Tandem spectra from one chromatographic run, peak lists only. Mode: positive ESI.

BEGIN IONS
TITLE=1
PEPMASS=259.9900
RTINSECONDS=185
83.087 81
85.099 108
86.056 92
86.068 152
101.045 155
102.055 85
105.073 88
112.114 203
113.059 718
113.067 507
116.107 141
124.109 90
128.072 99
130.070 95
136.122 233
136.933 88
146.060 95
149.133 106
160.098 152
168.136 161
168.144 100
170.119 173
174.089 100
178.097 101
178.106 95
179.108 88
188.105 122
210.155 111
214.062 120
215.150 90
216.099 83
218.138 83
242.178 999
243.122 175
243.181 265
244.144 85
END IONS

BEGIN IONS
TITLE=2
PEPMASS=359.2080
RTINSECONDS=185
70.062 296
70.068 300
81.037 52
85.079 75
86.098 75
101.117 50
112.088 999
115.094 52
122.028 50
123.056 54
143.104 50
146.068 150
154.124 88
157.109 63
161.082 54
171.990 88
172.122 148
178.096 105
182.139 65
199.109 54
213.197 209
222.156 67
223.098 65
242.157 73
255.111 56
264.175 107
266.004 73
267.018 77
278.903 54
278.941 71
280.172 92
288.126 117
288.179 63
293.091 77
319.178 84
342.178 67
END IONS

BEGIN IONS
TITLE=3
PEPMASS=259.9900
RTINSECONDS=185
56.056 147
74.061 64
83.089 74
84.048 93
85.067 130
86.066 64
88.043 76
96.048 66
98.099 126
105.072 105
112.113 134
113.062 369
119.088 50
123.047 58
124.083 56
135.085 52
142.086 128
143.069 85
151.034 62
160.097 68
162.048 132
168.138 85
170.118 115
172.055 49
174.092 58
178.053 50
178.081 52
179.088 50
189.061 92
196.051 149
201.097 64
201.108 70
210.156 54
213.125 56
242.175 999
243.180 82
END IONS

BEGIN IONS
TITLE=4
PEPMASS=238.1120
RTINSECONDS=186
77.039 129
77.043 367
83.047 75
91.057 102
96.080 78
105.070 455
105.078 77
108.045 85
116.055 91
118.064 256
119.072 303
119.095 89
120.080 999
120.089 278
122.025 89
130.067 82
133.097 189
133.104 348
134.097 120
136.074 99
137.081 253
139.037 91
139.092 171
140.043 85
146.090 129
146.098 139
158.100 173
159.096 128
159.109 77
160.114 99
174.129 660
192.146 163
193.156 96
220.124 79
220.135 504
221.137 129
END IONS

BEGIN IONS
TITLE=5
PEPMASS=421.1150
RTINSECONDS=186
84.079 76
140.032 87
190.055 90
213.191 104
224.093 92
235.115 92
235.150 90
238.100 118
239.139 196
240.118 185
266.028 81
267.093 104
275.138 95
287.137 90
296.172 101
303.115 123
312.101 92
313.087 178
328.103 104
328.115 154
330.075 78
339.121 87
340.092 109
350.140 78
359.114 84
359.134 92
359.209 171
360.157 232
363.077 84
372.211 112
374.100 999
374.127 204
376.092 140
377.070 218
377.084 104
384.211 98
END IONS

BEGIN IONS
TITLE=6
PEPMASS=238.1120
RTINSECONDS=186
79.054 95
91.057 47
105.033 59
105.069 304
118.066 96
119.071 229
120.082 999
121.078 50
121.091 63
131.093 48
133.102 308
136.076 54
137.084 140
137.093 55
138.088 42
139.045 84
139.089 58
145.090 174
156.108 61
158.096 102
159.097 41
159.109 217
160.108 45
166.142 51
174.131 301
192.138 48
220.126 101
220.144 67
END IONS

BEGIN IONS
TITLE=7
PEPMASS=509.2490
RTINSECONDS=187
129.105 460
162.107 460
170.993 411
183.107 723
184.055 657
184.072 591
190.058 427
193.121 411
194.123 575
213.062 509
226.093 591
229.131 788
237.168 411
253.093 723
260.146 476
267.166 690
274.094 805
281.083 427
285.170 591
298.009 674
299.187 558
323.058 427
329.210 641
347.071 443
358.220 443
368.155 542
381.981 411
382.210 443
394.148 903
463.111 493
479.232 558
491.246 624
491.274 999
492.251 906
492.283 630
494.261 460
END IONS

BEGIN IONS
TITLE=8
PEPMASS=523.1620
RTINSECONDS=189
139.054 397
167.088 999
178.117 295
179.099 320
182.156 269
184.075 564
208.082 269
209.163 307
225.140 461
240.166 320
245.110 295
270.134 397
274.033 359
286.117 384
290.009 410
290.126 756
300.131 653
300.326 269
302.023 282
309.024 320
310.183 384
312.108 333
328.193 346
343.233 282
345.126 269
375.031 320
377.153 384
377.164 298
386.151 487
391.810 832
416.156 371
420.116 307
429.018 295
441.246 282
463.303 282
475.179 307
END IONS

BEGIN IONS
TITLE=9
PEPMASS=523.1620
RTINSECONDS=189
112.088 600
136.082 366
146.091 244
161.095 400
197.131 278
224.094 289
225.023 289
228.155 255
267.094 300
267.194 511
269.128 377
274.045 276
274.054 245
282.148 522
314.026 355
314.180 844
319.072 444
321.117 466
321.130 278
324.051 266
336.097 999
343.070 278
347.029 366
350.198 266
354.143 255
362.171 266
407.167 266
409.168 300
436.163 278
440.117 477
452.160 266
453.301 344
463.949 266
470.207 444
504.246 278
505.184 455
END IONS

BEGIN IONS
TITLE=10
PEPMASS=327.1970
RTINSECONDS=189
70.065 138
88.042 90
101.118 75
107.089 69
112.086 71
112.111 999
138.135 67
156.109 69
158.117 84
162.959 82
164.077 86
165.018 204
165.025 145
165.104 88
197.097 79
199.074 111
204.107 73
209.097 107
210.992 96
211.101 82
212.039 77
228.027 77
228.139 109
235.178 69
245.112 96
258.177 100
269.045 247
283.052 84
283.065 124
284.079 295
286.757 96
297.039 69
310.207 69
312.059 434
312.073 170
313.066 240
END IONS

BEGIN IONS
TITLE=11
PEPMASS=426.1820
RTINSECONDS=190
84.080 254
84.089 105
85.087 103
87.047 57
112.118 87
114.052 228
127.041 52
142.092 57
144.102 507
146.055 57
150.079 999
152.092 73
174.082 118
181.089 76
186.115 101
187.054 50
187.065 116
201.098 82
210.157 52
220.093 50
226.140 66
246.124 75
252.122 71
263.144 110
286.175 50
288.137 271
295.117 55
300.116 210
317.136 52
323.961 53
344.141 52
365.192 52
366.187 53
373.210 94
408.194 73
409.141 61
END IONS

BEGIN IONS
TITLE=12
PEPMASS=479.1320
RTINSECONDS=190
91.058 568
113.065 587
125.098 568
178.050 587
187.000 509
187.044 764
190.081 509
217.097 470
218.114 783
219.053 783
219.076 607
228.131 764
241.126 646
243.055 490
259.930 587
261.077 999
284.017 744
303.074 470
322.236 764
357.207 490
358.009 470
370.262 568
372.170 725
376.142 529
377.983 548
389.088 470
393.198 548
403.025 666
407.176 548
409.692 529
415.118 646
418.193 568
419.282 490
420.224 881
425.149 529
461.255 666
END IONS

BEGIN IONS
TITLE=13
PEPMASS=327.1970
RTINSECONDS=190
83.084 219
86.100 46
100.111 151
100.116 55
102.055 100
111.043 43
112.113 999
113.115 69
128.038 56
131.085 44
134.045 63
140.107 85
143.053 46
164.090 53
165.152 117
184.134 265
199.122 80
212.071 128
227.141 204
228.122 131
229.052 43
237.057 52
246.123 42
269.081 89
284.068 49
284.087 43
298.085 44
312.057 107
312.071 50
313.057 43
END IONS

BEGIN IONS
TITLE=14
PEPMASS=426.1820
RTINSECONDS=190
84.076 178
84.083 602
91.052 393
99.047 116
103.057 118
114.053 185
122.028 165
123.080 118
126.053 124
127.048 142
128.073 205
139.055 101
144.101 766
144.112 113
150.077 999
150.085 560
168.110 185
174.081 202
193.074 124
202.014 173
208.139 118
218.124 124
219.126 110
270.133 124
278.180 101
279.070 101
283.091 145
288.132 118
288.150 309
295.135 156
300.106 208
300.118 136
316.209 124
327.107 156
408.230 387
426.182 204
END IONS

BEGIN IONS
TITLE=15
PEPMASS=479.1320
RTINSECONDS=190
109.064 552
112.079 460
112.085 999
112.111 699
134.064 497
152.072 442
156.102 718
172.049 497
177.108 810
178.093 773
189.137 663
217.189 479
232.000 699
239.118 607
246.142 607
262.147 479
271.114 534
285.077 460
289.224 699
300.072 479
310.941 497
316.095 921
316.188 681
317.184 921
320.144 589
346.145 497
347.181 460
390.162 552
390.186 718
398.159 736
416.213 460
418.166 460
430.656 810
432.090 699
445.877 534
462.205 681
END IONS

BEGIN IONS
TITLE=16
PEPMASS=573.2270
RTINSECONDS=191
98.075 146
136.061 165
137.070 183
195.103 231
195.140 158
203.085 274
208.145 299
218.127 171
262.156 171
273.064 213
295.169 256
296.224 128
345.066 317
353.105 158
377.165 165
377.869 158
379.157 219
411.117 158
411.149 329
411.176 134
411.229 226
424.689 414
426.180 183
427.144 311
427.189 128
441.295 140
442.072 128
459.217 165
480.909 353
491.218 128
512.154 158
531.163 128
537.226 692
545.181 158
555.234 999
562.307 140
END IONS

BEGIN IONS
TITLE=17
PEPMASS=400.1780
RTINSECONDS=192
84.078 100
95.085 127
104.107 999
112.116 130
114.081 84
114.092 111
118.085 499
118.093 398
121.094 70
125.014 127
128.120 214
139.081 85
150.093 98
184.077 320
185.082 103
186.084 87
189.042 89
208.131 89
213.081 117
224.065 87
237.099 81
246.141 98
251.075 163
254.109 190
256.173 100
258.029 89
259.098 95
281.099 98
285.106 168
300.076 95
310.029 133
341.110 125
348.158 73
365.214 117
373.078 89
382.185 187
END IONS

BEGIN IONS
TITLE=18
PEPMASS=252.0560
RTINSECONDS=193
59.078 42
88.040 79
91.054 999
92.061 88
92.066 70
96.046 49
105.035 134
106.071 55
107.076 40
111.047 50
112.081 106
116.039 52
125.066 46
129.074 44
134.041 113
136.083 49
152.102 115
158.060 40
158.102 57
163.040 47
164.156 42
165.021 44
171.077 97
216.141 44
217.133 46
234.173 64
234.192 45
238.062 47
END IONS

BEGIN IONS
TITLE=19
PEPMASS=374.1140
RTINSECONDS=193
83.089 122
117.035 117
121.071 55
124.040 45
133.077 67
136.068 82
136.080 57
142.050 47
145.028 280
145.038 117
151.048 84
166.158 47
167.114 44
177.054 999
205.121 55
210.131 90
213.111 65
214.074 47
218.088 45
228.056 64
230.109 94
232.174 101
241.122 57
246.153 87
259.126 107
263.030 55
274.098 52
287.179 77
294.178 75
308.689 67
311.149 45
315.199 50
316.143 65
330.162 70
335.183 55
344.128 57
END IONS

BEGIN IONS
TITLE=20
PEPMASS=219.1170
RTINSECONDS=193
79.056 79
94.062 102
94.069 42
95.027 53
97.068 55
99.008 56
108.041 53
119.054 84
120.046 66
122.053 57
122.059 145
122.103 61
123.071 363
130.065 48
133.035 55
136.089 46
137.072 999
138.071 96
138.092 712
141.005 52
141.013 65
145.090 42
150.002 53
153.077 40
158.098 48
160.110 115
173.065 56
174.098 52
201.047 73
203.083 59
204.094 68
END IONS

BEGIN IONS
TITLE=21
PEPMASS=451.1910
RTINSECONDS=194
109.027 179
112.111 417
122.022 999
126.066 179
126.124 179
164.047 179
170.089 231
193.128 231
200.082 186
243.145 365
247.144 179
249.094 186
270.153 194
274.126 626
285.015 291
290.077 276
290.160 306
305.154 343
314.152 276
317.125 626
335.184 209
352.190 589
360.197 186
363.200 194
376.223 216
387.033 328
389.245 186
392.209 201
401.243 179
406.183 291
407.251 186
407.272 365
408.263 276
434.155 395
434.233 209
451.196 792
END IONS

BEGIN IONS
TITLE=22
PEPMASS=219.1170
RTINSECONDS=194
92.051 82
94.063 80
94.068 121
102.041 41
112.107 41
118.925 57
119.089 43
120.055 41
121.005 63
122.057 198
122.065 345
123.087 47
132.076 48
136.075 45
137.066 284
137.074 999
138.056 94
138.063 154
138.078 82
138.091 372
141.018 54
147.101 77
159.103 75
160.115 109
160.122 65
167.172 47
168.060 43
173.062 79
173.077 43
174.094 45
174.124 64
174.136 63
175.122 47
201.042 99
204.040 50
205.039 45
END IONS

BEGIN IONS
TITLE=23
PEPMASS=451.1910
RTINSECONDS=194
112.112 359
122.023 819
140.035 776
141.041 330
144.071 291
152.119 456
156.139 252
160.098 369
162.029 330
163.130 272
174.062 417
188.091 446
199.077 301
222.124 262
228.039 291
228.141 272
233.872 330
236.180 281
238.105 320
265.155 369
273.174 311
291.095 669
332.067 582
333.944 349
342.991 272
353.184 534
363.690 301
391.206 281
392.185 466
394.227 272
394.247 369
400.213 281
406.200 695
407.271 999
408.272 311
434.234 485
END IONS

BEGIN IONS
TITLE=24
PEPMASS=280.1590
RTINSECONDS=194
91.063 50
109.089 190
110.096 216
112.075 50
112.114 42
148.112 165
152.108 67
180.104 188
181.070 60
191.167 999
192.170 98
198.113 228
198.124 52
201.048 107
202.050 279
203.053 61
234.183 83
234.193 186
END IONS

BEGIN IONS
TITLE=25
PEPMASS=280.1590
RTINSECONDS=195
108.085 73
109.090 145
110.096 339
121.067 42
138.089 61
148.112 108
148.121 113
152.104 116
152.113 96
153.105 43
176.147 43
180.094 65
180.103 264
191.167 999
192.174 237
198.111 141
198.121 178
199.039 51
201.050 81
202.047 120
202.057 140
234.184 103
262.181 71
280.160 60
END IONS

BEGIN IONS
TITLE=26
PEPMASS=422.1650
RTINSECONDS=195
104.108 527
112.045 96
112.113 141
120.090 187
124.044 86
125.094 90
146.976 95
146.985 132
152.076 72
156.139 70
201.115 74
213.105 109
238.117 66
239.080 76
240.142 84
243.065 68
255.979 80
261.145 70
279.170 84
279.185 98
279.966 78
288.330 68
315.163 66
319.142 80
340.070 111
340.104 121
340.235 64
341.158 64
363.121 999
364.123 90
366.170 68
404.125 80
404.196 66
405.181 182
405.297 64
422.166 125
END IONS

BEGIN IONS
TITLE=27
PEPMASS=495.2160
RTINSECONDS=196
86.101 355
100.112 243
107.052 364
112.119 868
113.059 430
123.059 280
183.081 327
189.023 271
205.133 271
247.158 243
251.104 373
262.026 252
263.042 551
267.125 482
274.168 261
284.092 280
288.988 299
296.173 999
306.258 317
315.154 336
323.086 327
324.065 308
327.013 299
376.080 467
378.110 588
384.130 280
385.743 261
397.135 317
399.256 261
421.251 355
435.213 317
453.138 430
453.238 672
455.109 457
460.174 345
478.118 308
END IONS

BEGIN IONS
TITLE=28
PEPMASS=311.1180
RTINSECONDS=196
91.051 53
100.116 64
105.027 76
105.036 260
108.034 71
112.112 165
112.120 110
117.028 75
123.093 109
125.059 94
128.980 86
135.087 60
139.072 86
150.093 98
153.006 77
156.975 79
164.054 73
165.064 57
167.087 122
168.106 64
170.092 56
182.095 60
183.042 56
189.001 999
204.070 56
208.982 98
209.151 56
214.054 54
216.026 79
219.146 109
229.116 77
230.038 168
230.044 59
234.099 81
294.179 156
294.205 68
END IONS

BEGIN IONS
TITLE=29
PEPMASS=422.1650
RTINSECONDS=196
81.040 138
104.107 805
112.115 169
115.038 69
115.051 67
119.085 67
130.071 83
133.107 108
138.062 173
138.988 112
146.979 100
146.984 321
181.087 126
188.129 65
195.005 85
208.015 165
217.146 136
239.120 226
242.109 67
259.114 85
261.112 169
261.129 81
261.163 85
282.178 118
292.103 172
307.091 79
319.093 100
323.195 100
324.178 73
327.127 77
362.198 73
363.123 999
364.134 73
387.236 94
393.252 83
422.169 313
END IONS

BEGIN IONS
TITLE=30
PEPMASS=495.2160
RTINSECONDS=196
138.062 386
170.085 400
179.122 426
208.164 999
209.044 466
209.101 506
209.155 360
215.096 426
222.977 706
231.101 346
237.078 640
241.164 373
244.152 426
247.163 373
251.092 360
258.144 440
265.197 400
267.126 440
271.134 426
272.067 386
287.155 466
316.204 520
324.170 373
334.151 413
354.115 373
366.134 453
407.057 666
410.241 453
435.178 518
435.222 373
437.210 630
441.079 426
457.656 360
467.207 520
478.203 533
493.254 373
END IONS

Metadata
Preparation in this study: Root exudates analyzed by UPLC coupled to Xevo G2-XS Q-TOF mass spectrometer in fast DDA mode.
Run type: pooled QC
Study: CoverCrop RootExudates LCMS/MS DDA
MassIVE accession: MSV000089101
